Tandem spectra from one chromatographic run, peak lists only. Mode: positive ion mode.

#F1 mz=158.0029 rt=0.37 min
[(55.9349, 13) / (56.9655, 4) / (58.0658, 3) / (74.9311, 7) / (76.9285, 4) / (78.9973, 8) / (84.9598, 45) / (90.9478, 4) / (97.0076, 39) / (97.0651, 4) / (102.9702, 9) / (106.9919, 42) / (111.9683, 11) / (120.9805, 4) / (125.0025, 100) / (128.0706, 4) / (128.9508, 14) / (129.9791, 3) / (130.9817, 6) / (135.9455, 6) / (144.9981, 3) / (146.9612, 9) / (153.9564, 4)]

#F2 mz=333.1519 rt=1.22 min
[(100.8790, 2) / (105.0336, 2) / (108.9302, 2) / (149.0593, 34) / (150.0636, 3) / (239.7348, 3) / (333.1519, 100)]

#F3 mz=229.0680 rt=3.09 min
[(63.9101, 5) / (84.9600, 8) / (90.0055, 4) / (98.0604, 7) / (104.0707, 9) / (157.0661, 6) / (159.0089, 7) / (163.9400, 7) / (179.1297, 5) / (188.0748, 5) / (202.1071, 7) / (212.0918, 10) / (229.0681, 100)]

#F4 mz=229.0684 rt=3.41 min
[(79.0830, 5) / (84.9600, 11) / (104.0705, 9) / (132.0658, 8) / (147.1277, 6) / (159.0080, 7) / (163.9397, 9) / (177.0184, 9) / (187.0018, 6) / (187.9863, 6) / (200.0928, 9) / (202.2017, 5) / (212.0915, 10) / (229.0686, 100)]

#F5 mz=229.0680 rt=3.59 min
[(81.0704, 6) / (84.9598, 6) / (98.0596, 4) / (104.0704, 8) / (132.0659, 4) / (142.8918, 4) / (159.0081, 5) / (187.0042, 6) / (200.0916, 8) / (211.1266, 5) / (212.0910, 5) / (229.0681, 100)]

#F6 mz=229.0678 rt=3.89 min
[(56.9273, 4) / (84.9599, 8) / (98.0603, 7) / (104.0707, 10) / (104.1205, 5) / (135.1550, 5) / (148.0865, 7) / (158.0689, 5) / (159.0077, 7) / (177.0189, 8) / (178.0732, 6) / (187.9874, 5) / (189.1142, 6) / (200.0925, 10) / (212.0925, 9) / (229.0687, 100)]

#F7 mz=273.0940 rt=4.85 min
[(67.0367, 2) / (80.9483, 11) / (82.9451, 4) / (124.0873, 4) / (155.9747, 3) / (230.1410, 11) / (231.1254, 4) / (232.0706, 3) / (250.9393, 3) / (273.0952, 100)]

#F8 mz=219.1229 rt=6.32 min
[(57.0448, 3) / (73.0285, 4) / (87.0441, 100) / (93.9929, 3) / (96.0609, 3) / (135.9267, 14) / (137.9232, 16) / (153.9372, 36) / (154.9377, 8) / (155.9331, 45) / (173.9455, 5) / (178.9493, 6) / (191.0928, 4) / (201.0717, 5) / (219.1265, 6)]

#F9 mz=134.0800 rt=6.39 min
[(57.0339, 5) / (86.0600, 5) / (89.0020, 15) / (90.0007, 100) / (91.0005, 30) / (98.0072, 12) / (99.0060, 55) / (100.0058, 22) / (101.0108, 10) / (113.0167, 5) / (116.0706, 9) / (117.9595, 5) / (119.9571, 20) / (120.9650, 6) / (121.9565, 5) / (134.0810, 28)]

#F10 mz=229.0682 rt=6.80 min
[(63.9014, 4) / (76.9331, 8) / (78.9305, 5) / (84.9469, 4) / (116.9515, 35) / (117.9594, 27) / (118.9493, 7) / (118.9673, 37) / (119.9751, 96) / (120.9649, 8) / (120.9759, 8) / (121.9727, 20) / (125.1279, 5) / (130.1215, 4) / (134.9621, 21) / (141.9832, 10) / (143.9926, 5) / (144.9886, 5) / (145.9548, 16) / (147.9519, 7) / (148.0874, 20) / (163.9650, 100) / (164.9653, 30) / (165.9624, 31) / (166.1314, 4) / (181.9757, 5) / (186.9803, 5) / (189.1144, 5) / (211.1265, 27) / (229.0686, 85)]

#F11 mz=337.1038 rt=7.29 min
[(64.9777, 11) / (90.9767, 25) / (93.0899, 5) / (127.0986, 5) / (255.2571, 5) / (337.1042, 100)]

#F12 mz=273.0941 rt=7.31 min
[(64.9775, 2) / (112.1376, 1) / (118.9707, 1) / (156.0567, 1) / (162.9974, 1) / (185.0410, 1) / (216.2256, 1) / (230.1393, 7) / (231.1243, 5) / (232.0688, 7) / (273.0943, 100)]

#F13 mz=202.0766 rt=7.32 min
[(54.9432, 3) / (65.0390, 3) / (160.0883, 6) / (161.1077, 6) / (173.0788, 5) / (202.0772, 100)]

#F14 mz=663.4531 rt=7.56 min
[(57.0339, 6) / (57.0703, 30) / (57.9752, 3) / (59.0496, 21) / (90.9767, 24) / (158.9642, 22) / (192.0268, 5) / (283.3542, 5) / (327.0767, 21) / (383.1420, 44) / (439.2010, 61) / (440.2052, 18) / (495.2658, 100) / (496.2707, 7) / (551.3292, 45) / (607.3922, 23)]

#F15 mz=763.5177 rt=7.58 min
[(59.0608, 40) / (60.0448, 12) / (101.0709, 100)]

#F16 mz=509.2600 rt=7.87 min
[(66.9079, 7) / (86.0355, 5) / (100.8779, 6) / (170.0305, 24) / (467.5210, 7) / (509.2566, 100)]

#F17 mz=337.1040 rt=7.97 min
[(64.9776, 10) / (66.7077, 6) / (70.5362, 6) / (90.9767, 28) / (97.4813, 6) / (152.3159, 6) / (337.1049, 100)]

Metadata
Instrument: Q Exactive
Run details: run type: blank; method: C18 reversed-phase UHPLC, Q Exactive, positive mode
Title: EMP 500 Metabolomics
Repository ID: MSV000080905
